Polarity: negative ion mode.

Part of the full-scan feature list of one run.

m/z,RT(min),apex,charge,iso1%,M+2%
677.119,4.91,3.3e3,1,35,-
427.095,4.91,5.5e2,1,23,4
208.032,4.91,4.9e2,1,20,-
730.041,4.91,4.2e2,-,-,-
401.118,4.91,1.9e2,-,-,-
445.109,4.91,1.5e2,1,24,-
1071.123,4.91,1.2e2,-,-,-
702.104,4.91,1.2e2,-,-,-
163.037,4.91,1.1e2,-,-,-
695.136,4.91,9.7e1,1,51,-
665.129,4.91,9.0e1,-,-,-
147.043,4.91,8.0e1,-,-,-
561.113,4.92,1.4e2,-,-,-
166.057,4.92,7.1e1,-,-,-
178.061,4.93,6.7e1,-,-,-
483.987,4.94,1.9e2,-,-,-
492.051,4.96,1.8e3,1,24,15
495.052,4.96,5.9e1,-,-,-
463.931,4.97,8.6e1,-,-,-
533.157,4.97,5.5e1,-,-,-
223.045,4.98,1.5e3,-,-,-
114.999,4.98,3.9e2,1,8,-
737.056,4.98,7.7e1,-,-,-
525.998,4.98,7.7e1,-,-,-
421.984,4.98,6.9e1,-,-,-
225.063,4.98,6.6e1,-,-,-
1070.103,4.98,6.1e1,-,-,-
1126.042,4.98,6.1e1,1,59,-
133.010,4.99,1.1e3,-,-,-
717.065,4.99,8.9e1,-,-,-
420.982,4.99,7.9e1,-,-,-
340.077,4.99,7.4e1,-,-,-
134.017,4.99,7.1e1,-,-,-
736.059,4.99,7.1e1,-,-,-
401.121,5.00,1.2e2,-,-,-
465.926,5.01,5.7e1,-,-,-
494.069,5.03,9.5e2,1,24,15
357.129,5.06,2.3e2,1,25,-
519.176,5.07,1.1e2,1,24,-
416.098,5.12,4.9e2,-,-,-
418.101,5.12,7.4e1,-,-,-
469.202,5.14,1.4e2,1,20,-
121.027,5.25,6.1e1,-,-,-
416.103,5.26,1.2e2,-,-,-
500.149,5.27,9.7e1,-,-,-
501.154,5.28,9.3e1,-,-,-
462.070,5.29,3.3e3,-,-,-
478.077,5.29,1.2e3,1,19,19
463.086,5.29,8.8e2,-,-,-
464.080,5.29,8.8e2,1,19,-
561.001,5.29,1.1e2,1,34,-
223.060,5.32,5.9e1,-,-,-
223.056,5.33,6.6e1,-,-,-
419.129,5.34,7.9e1,-,-,-
821.315,5.35,6.3e1,-,-,-
837.310,5.36,5.7e1,-,-,-
837.298,5.37,6.2e1,-,-,-
501.157,5.40,5.4e1,-,-,-
500.145,5.42,1.4e2,-,-,-
591.158,5.44,1.8e3,1,33,8
691.086,5.44,8.7e1,-,-,-
736.081,5.45,1.1e2,1,45,-
690.074,5.45,6.1e1,-,-,-
543.164,5.71,6.2e1,-,-,-
691.086,5.74,7.2e1,-,-,-
663.254,5.74,5.9e1,-,-,-
591.158,5.75,1.5e3,1,32,9
736.087,5.76,1.1e2,-,-,-
223.060,5.77,6.5e1,-,-,-
807.293,5.78,6.5e1,-,-,-
519.308,5.96,7.3e1,-,-,-
477.099,6.00,1.1e3,-,-,-
476.084,6.00,3.8e3,-,-,-
492.091,6.00,1.3e3,-,-,-
478.097,6.00,9.8e2,-,-,-
479.107,6.00,1.8e2,-,-,-
575.017,6.00,1.6e2,1,35,-
480.099,6.00,9.9e1,1,21,-
494.095,6.01,2.6e2,1,20,-
341.098,6.02,5.4e1,-,-,-
493.098,6.03,2.9e2,-,-,-
353.097,6.04,9.2e1,-,-,-
495.098,6.04,5.8e1,-,-,-
591.161,6.06,2.7e2,1,33,-
353.102,6.06,6.4e1,-,-,-
551.166,6.20,5.8e1,1,35,-
592.162,6.21,6.5e1,-,-,-
519.311,6.27,9.4e1,-,-,-
530.079,8.97,2.5e2,1,32,-
125.873,10.02,5.5e1,-,-,-
265.146,11.43,6.9e1,-,-,-
265.144,11.85,6.8e1,-,-,-
115.920,11.95,5.6e1,-,-,-
311.165,12.62,6.7e1,-,-,-
485.276,12.76,5.5e1,-,-,-
311.165,12.78,6.3e1,-,-,-
485.275,12.99,6.9e1,-,-,-
485.276,13.20,7.8e1,1,36,7
325.180,14.32,6.1e1,-,-,-
134.892,14.41,5.5e1,1,17,47
325.181,14.87,6.1e1,-,-,-
405.262,15.04,6.2e1,-,-,-
325.177,15.17,6.4e1,-,-,-
405.265,15.29,1.0e2,1,27,-
134.893,15.29,9.8e1,1,13,-
117.925,15.33,8.2e1,-,-,-
199.848,15.35,9.0e1,-,-,-
405.260,15.37,9.9e1,-,-,-
117.925,15.42,8.7e1,-,-,-
199.851,15.56,8.4e1,-,-,-
116.922,15.59,3.8e2,-,-,-
200.855,15.64,7.9e1,-,-,-
199.850,15.64,9.2e1,-,-,-
199.847,15.74,7.5e1,-,-,-
355.155,15.83,5.6e1,-,-,-
199.849,15.91,8.5e1,-,-,-
467.310,15.96,1.8e2,1,32,-
200.854,15.96,1.1e2,-,-,-
200.856,16.08,1.0e2,-,-,-
405.263,16.15,1.5e2,-,-,-
199.852,16.19,7.8e1,-,-,-
405.266,16.21,1.4e2,-,-,-
199.849,16.26,7.7e1,-,-,-
685.493,16.28,5.5e1,-,-,-
683.494,16.31,2.3e2,1,48,20
200.852,16.31,1.0e2,-,-,-
572.423,16.41,2.4e2,1,42,-
423.322,16.43,7.5e1,-,-,-
495.305,16.44,2.3e2,-,-,-
523.338,16.53,6.6e1,1,51,-
451.314,16.58,7.7e2,1,33,-
453.329,16.59,7.3e1,-,-,-
467.347,16.61,6.1e1,-,-,-
199.848,16.67,6.0e1,-,-,-
451.323,16.77,8.6e1,-,-,-
915.607,16.77,5.9e1,1,52,-
136.890,16.90,7.7e1,-,-,-
437.336,16.90,5.1e2,1,31,7
791.480,16.99,1.3e2,-,-,-
199.848,17.04,9.7e1,-,-,-
218.825,17.04,7.8e1,-,-,-
465.328,17.05,1.3e3,1,34,8
697.504,17.08,7.1e1,1,46,-
144.923,17.08,5.8e1,-,-,-
199.849,17.14,9.4e1,-,-,-
218.826,17.14,5.7e1,-,-,-
481.324,17.15,4.7e2,1,32,-
200.855,17.15,1.4e2,-,-,-
481.328,17.16,4.2e2,1,36,-
451.349,17.18,6.4e2,1,33,-
405.263,17.22,2.0e2,1,26,9
117.923,17.23,6.5e1,-,-,-
101.932,17.23,6.3e1,-,-,-
479.340,17.25,1.0e2,1,33,-
465.328,17.26,7.6e1,-,-,-
669.514,17.27,2.4e2,1,55,-
113.925,17.28,5.4e1,-,-,-
234.820,17.29,7.3e1,1,27,-
451.334,17.33,7.3e1,-,-,-
234.814,17.34,5.8e1,-,-,-
697.508,17.40,6.8e1,1,72,-
467.317,17.43,7.9e1,1,36,-
699.491,17.43,6.4e1,-,-,-
136.890,17.44,1.5e2,-,-,-
465.337,17.44,7.4e1,-,-,-
481.325,17.44,6.8e1,-,-,-
406.263,17.44,5.4e1,-,-,-
112.984,17.50,1.3e2,-,-,-
134.891,17.52,3.0e2,-,-,-
465.356,17.52,1.2e2,-,-,-
234.817,17.52,8.5e1,-,-,-
406.265,17.52,5.5e1,-,-,-
100.930,17.56,2.7e2,-,-,-
669.489,17.57,1.1e2,-,-,-
132.867,17.60,6.7e1,-,-,-
670.491,17.60,6.4e1,-,-,-
123.902,17.61,6.8e1,-,-,-
144.924,17.61,5.7e1,-,-,-
405.263,17.63,2.5e2,-,-,-
134.862,17.63,6.2e1,-,-,-
451.323,17.69,6.2e1,-,-,-
697.472,17.72,2.4e2,1,53,21
102.909,17.82,4.7e2,-,-,-
157.930,17.82,1.1e2,-,-,-
461.784,17.82,6.5e1,-,-,-
180.860,17.83,7.2e2,-,-,-
182.859,17.83,5.7e2,-,-,-
136.869,17.83,4.9e2,-,-,-
170.832,17.83,4.2e2,-,-,-
138.868,17.83,3.8e2,-,-,-
184.857,17.83,2.3e2,-,-,-
140.867,17.83,1.8e2,-,-,-
172.828,17.83,6.3e2,-,-,-
174.827,17.83,3.2e2,-,-,-
168.835,17.84,2.7e2,-,-,-
115.918,17.84,1.1e2,-,-,-
207.833,17.84,6.4e1,-,-,-
127.870,17.85,1.2e2,-,-,-
100.932,17.85,6.8e1,-,-,-
116.925,17.87,2.5e2,-,-,-
166.834,17.87,8.7e1,-,-,-
196.810,17.87,6.1e1,-,-,-
201.801,17.88,2.9e2,-,-,-
241.793,17.88,1.7e2,1,17,-
141.868,17.88,7.4e1,-,-,-
198.812,17.88,6.9e1,-,-,-
164.834,17.89,3.1e2,-,-,-
161.846,17.89,5.9e1,-,-,-
314.732,17.89,5.9e1,-,-,-
141.865,17.89,6.9e1,-,-,-
125.871,17.91,1.5e2,-,-,-
128.876,17.91,7.4e1,-,-,-
126.880,17.92,8.3e1,-,-,-
253.837,17.94,6.8e1,-,-,-
136.908,17.94,5.9e1,-,-,-
136.905,17.97,7.2e1,-,-,-
262.856,17.98,1.1e2,-,-,-
174.875,17.98,6.3e1,-,-,-
615.696,17.98,6.0e1,-,-,-
570.704,17.99,7.1e1,-,-,-
453.776,17.99,6.2e1,-,-,-
102.947,18.00,1.4e2,-,-,-
190.925,18.00,1.3e2,-,-,-
307.852,18.00,1.0e2,-,-,-
469.777,18.00,5.9e1,-,-,-
146.936,18.01,1.2e2,-,-,-
173.869,18.01,9.4e1,-,-,-
217.859,18.01,8.9e1,-,-,-
352.846,18.01,6.7e1,-,-,-
217.857,18.02,7.7e1,-,-,-
263.863,18.03,1.1e2,-,-,-
570.697,18.03,8.2e1,-,-,-
334.784,18.05,5.7e1,-,-,-
218.864,18.05,6.5e1,-,-,-
307.849,18.11,9.6e1,-,-,-
263.865,18.16,7.1e1,-,-,-
146.937,18.20,5.9e1,-,-,-
137.007,18.73,5.6e1,-,-,-
